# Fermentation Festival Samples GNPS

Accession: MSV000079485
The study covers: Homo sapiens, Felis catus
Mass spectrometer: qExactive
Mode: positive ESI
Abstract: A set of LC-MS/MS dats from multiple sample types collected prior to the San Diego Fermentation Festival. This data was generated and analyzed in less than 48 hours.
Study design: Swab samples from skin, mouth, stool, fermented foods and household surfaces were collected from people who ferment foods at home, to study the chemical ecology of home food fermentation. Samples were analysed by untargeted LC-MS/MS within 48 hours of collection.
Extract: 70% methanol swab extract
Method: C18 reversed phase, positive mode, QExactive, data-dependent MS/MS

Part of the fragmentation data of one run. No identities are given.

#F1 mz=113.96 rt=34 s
very strong [over 60%]: 113.964 114.092

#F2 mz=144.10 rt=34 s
very strong [over 60%]: 112.076 144.102 | medium [5 to 25%]: 116.972

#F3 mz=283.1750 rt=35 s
very strong [over 60%]: 133.086 | strong [25 to 60%]: 265.141 | medium [5 to 25%]: 177.112 255.031 | weak [up to 5%]: 123.081 265.108 225.111 247.132

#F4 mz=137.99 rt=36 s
very strong [over 60%]: 114.971 137.987 | weak [up to 5%]: 120.045 104.013

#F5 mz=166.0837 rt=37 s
very strong [over 60%]: 142.967 | strong [25 to 60%]: 120.081 | medium [5 to 25%]: 142.980 116.966 139.982 166.083 124.084 141.978 | weak [up to 5%]: 114.971 138.055 161.012 137.987 124.956

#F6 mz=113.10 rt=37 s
very strong [over 60%]: 113.096 | weak [up to 5%]: 102.034 102.124

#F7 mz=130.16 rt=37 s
very strong [over 60%]: 130.159 | medium [5 to 25%]: 113.964 | weak [up to 5%]: 120.024 119.018 111.969 112.084 116.986

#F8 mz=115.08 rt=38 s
very strong [over 60%]: 115.076 | medium [5 to 25%]: 114.971 115.094 | weak [up to 5%]: 115.039 115.123

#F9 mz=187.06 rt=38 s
very strong [over 60%]: 155.034 | strong [25 to 60%]: 127.039 | medium [5 to 25%]: 141.054 123.080 151.075 187.061 | weak [up to 5%]: 109.029 169.049 169.086

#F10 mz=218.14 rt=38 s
very strong [over 60%]: 194.943 183.101 | medium [5 to 25%]: 165.091 155.106 176.933 212.954 145.084 | weak [up to 5%]: 123.081 137.096 141.091 127.076

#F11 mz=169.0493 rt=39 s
very strong [over 60%]: 141.054 169.049 | strong [25 to 60%]: 109.029 | medium [5 to 25%]: 126.031 107.086 111.008 | weak [up to 5%]: 154.026 123.081 111.044 109.065 151.075

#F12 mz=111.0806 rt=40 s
very strong [over 60%]: 111.081 | weak [up to 5%]: 102.033 109.031

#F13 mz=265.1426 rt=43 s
very strong [over 60%]: 175.075 265.141 135.080 | strong [25 to 60%]: 187.112 159.080 175.111 201.127 203.107 159.117 161.096 165.091 229.122 109.065 173.096 119.086 211.111 105.070 147.080 111.044 145.101 173.132 217.122 121.065 247.132 199.111 | medium [5 to 25%]: 139.039 207.100 123.081 157.101 189.127 193.085 189.091 147.117 131.086 137.096 149.096

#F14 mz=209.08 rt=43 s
very strong [over 60%]: 209.078 | strong [25 to 60%]: 123.080 149.096 | medium [5 to 25%]: 109.065 151.112 177.054 133.102 151.075 194.057 107.086 203.938 149.060 191.070 121.101 125.096 178.063 145.101 153.091 191.106 131.085 125.060 121.065 151.039 163.076 109.101 149.132 147.044 135.080 119.086 191.143 163.111 181.086 185.927 173.133 135.117 | weak [up to 5%]: 198.923

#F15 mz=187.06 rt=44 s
very strong [over 60%]: 155.034 | strong [25 to 60%]: 127.039 | medium [5 to 25%]: 141.054 123.081 151.075 109.029 | weak [up to 5%]: 187.060 169.049 112.016 169.086

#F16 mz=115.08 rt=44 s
very strong [over 60%]: 115.076 | strong [25 to 60%]: 114.971 115.095 | weak [up to 5%]: 115.039 115.055 115.123

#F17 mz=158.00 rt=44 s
very strong [over 60%]: 125.003 106.992 | medium [5 to 25%]: 111.968 | weak [up to 5%]: 158.003

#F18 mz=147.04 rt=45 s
very strong [over 60%]: 147.044 119.049 | medium [5 to 25%]: 119.086 124.015 | weak [up to 5%]: 123.965 128.951 113.018 105.070 104.013 129.070 101.024

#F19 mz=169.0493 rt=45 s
very strong [over 60%]: 141.054 169.049 | strong [25 to 60%]: 109.029 | medium [5 to 25%]: 126.031 111.008 154.026 | weak [up to 5%]: 107.086 123.080 111.044

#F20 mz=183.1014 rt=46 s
very strong [over 60%]: 125.060 165.091 137.096 183.101 123.080 | strong [25 to 60%]: 113.964 155.106 147.080 | medium [5 to 25%]: 119.086 109.101 123.044 127.075 141.958 141.091 131.974 133.028 159.969 105.070 | weak [up to 5%]: 155.071 113.060 101.060 141.978 137.060 109.065

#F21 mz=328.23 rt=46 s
very strong [over 60%]: 133.086 | strong [25 to 60%]: 283.174 177.112 | medium [5 to 25%]: 195.123 239.149 | weak [up to 5%]: 195.088

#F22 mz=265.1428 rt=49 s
very strong [over 60%]: 175.075 135.080 187.112 175.111 265.142 165.091 | strong [25 to 60%]: 203.106 201.127 159.080 161.096 119.086 159.117 211.112 147.080 105.070 229.122 121.065 145.101 247.133 109.065 173.132 217.122 157.101 173.096 193.086 | medium [5 to 25%]: 111.044 183.117 131.086 139.039 113.060 189.127 199.111 189.091 121.029 123.081 219.138

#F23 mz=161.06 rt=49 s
very strong [over 60%]: 137.987 | strong [25 to 60%]: 139.051 114.971 | medium [5 to 25%]: 126.044 | weak [up to 5%]: 148.057 117.039 133.065

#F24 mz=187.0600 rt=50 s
very strong [over 60%]: 155.034 | strong [25 to 60%]: 127.039 | medium [5 to 25%]: 141.054 123.081 187.060 | weak [up to 5%]: 109.029 169.049

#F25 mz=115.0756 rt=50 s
very strong [over 60%]: 115.076 | strong [25 to 60%]: 114.971 | medium [5 to 25%]: 115.095 115.039

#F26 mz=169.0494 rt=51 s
very strong [over 60%]: 141.054 169.049 | strong [25 to 60%]: 109.029 | medium [5 to 25%]: 126.031 154.026 111.008 | weak [up to 5%]: 111.044 109.065 107.085

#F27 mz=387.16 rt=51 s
very strong [over 60%]: 387.162 | strong [25 to 60%]: 203.052 | medium [5 to 25%]: 207.099 | weak [up to 5%]: 369.151 297.129 207.138

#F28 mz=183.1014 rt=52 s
very strong [over 60%]: 165.091 125.060 123.081 183.101 113.964 | strong [25 to 60%]: 137.096 155.106 147.080 123.044 | medium [5 to 25%]: 119.086 141.959 109.101 127.075 141.091 155.070 131.974 159.969 109.065 141.977 140.046 | weak [up to 5%]: 105.070 105.034 101.060 113.060 151.039

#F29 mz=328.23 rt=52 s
very strong [over 60%]: 133.086 | strong [25 to 60%]: 283.175 177.112 | medium [5 to 25%]: 298.808

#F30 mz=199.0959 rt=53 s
very strong [over 60%]: 140.047 181.086 | strong [25 to 60%]: 135.080 139.075 163.075 111.117 199.096 111.081 153.091 155.070 | medium [5 to 25%]: 123.044 107.086 193.948 100.076 181.122 121.065 141.055 123.081 139.039 109.102 121.102 181.050 157.086 125.060 109.065 125.096 | weak [up to 5%]: 117.070 116.966 142.982 163.112 189.044 139.111 141.092 144.037 195.087

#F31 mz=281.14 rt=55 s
very strong [over 60%]: 263.040 | strong [25 to 60%]: 263.091 223.095 263.125 221.080 193.002 107.049 204.077 251.125 | medium [5 to 25%]: 206.057 220.073 253.055 192.077 165.089 191.069 221.029 195.100 207.102 235.096 133.065 116.966 209.079 219.066 237.059 245.117 186.968 169.050 221.116 172.189

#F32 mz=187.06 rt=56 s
very strong [over 60%]: 155.034 | strong [25 to 60%]: 127.039 | medium [5 to 25%]: 141.054 123.080 109.029 187.060 | weak [up to 5%]: 169.049 112.016

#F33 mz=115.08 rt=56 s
very strong [over 60%]: 115.076 | strong [25 to 60%]: 114.971 | medium [5 to 25%]: 115.095 | weak [up to 5%]: 115.039 115.055

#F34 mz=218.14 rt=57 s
very strong [over 60%]: 194.943 183.101 | medium [5 to 25%]: 165.091 155.106 176.933 212.954 137.096 | weak [up to 5%]: 127.075 123.081 141.091

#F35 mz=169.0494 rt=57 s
very strong [over 60%]: 141.055 169.049 | strong [25 to 60%]: 109.029 | medium [5 to 25%]: 126.031 154.026 111.008 | weak [up to 5%]: 111.044 125.060

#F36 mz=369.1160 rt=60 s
very strong [over 60%]: 369.114 | medium [5 to 25%]: 177.054 309.173

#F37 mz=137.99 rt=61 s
very strong [over 60%]: 114.971 137.987 | weak [up to 5%]: 110.072

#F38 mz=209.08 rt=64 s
very strong [over 60%]: 209.079 | strong [25 to 60%]: 194.057 | medium [5 to 25%]: 178.062 123.081 151.039 151.112 149.096 203.938 109.065 107.086 177.055 133.101 149.060 125.060 191.070 131.086 121.065 151.075 163.112 149.133 135.080 191.107 121.102 191.143 181.086 135.117 125.096 | weak [up to 5%]: 173.132 145.101 198.923 163.075 163.148 179.034 166.062 119.086 147.116

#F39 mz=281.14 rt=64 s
very strong [over 60%]: 263.092 221.081 263.040 | strong [25 to 60%]: 223.095 235.096 206.056 | medium [5 to 25%]: 192.078 191.070 251.125 220.072 116.966 263.121 165.090 193.001 204.078 250.084 209.081 107.049 197.081 203.069 214.035 181.085 234.089 258.027 195.101 165.054 189.054 133.064 216.996 153.078 149.023 147.080 151.074 153.091 110.002

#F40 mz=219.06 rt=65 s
very strong [over 60%]: 195.943 | strong [25 to 60%]: 184.105 | medium [5 to 25%]: 194.942 166.094 177.932 203.143 172.942 | weak [up to 5%]: 156.110 213.953 191.059 177.091 190.954 173.097 201.003
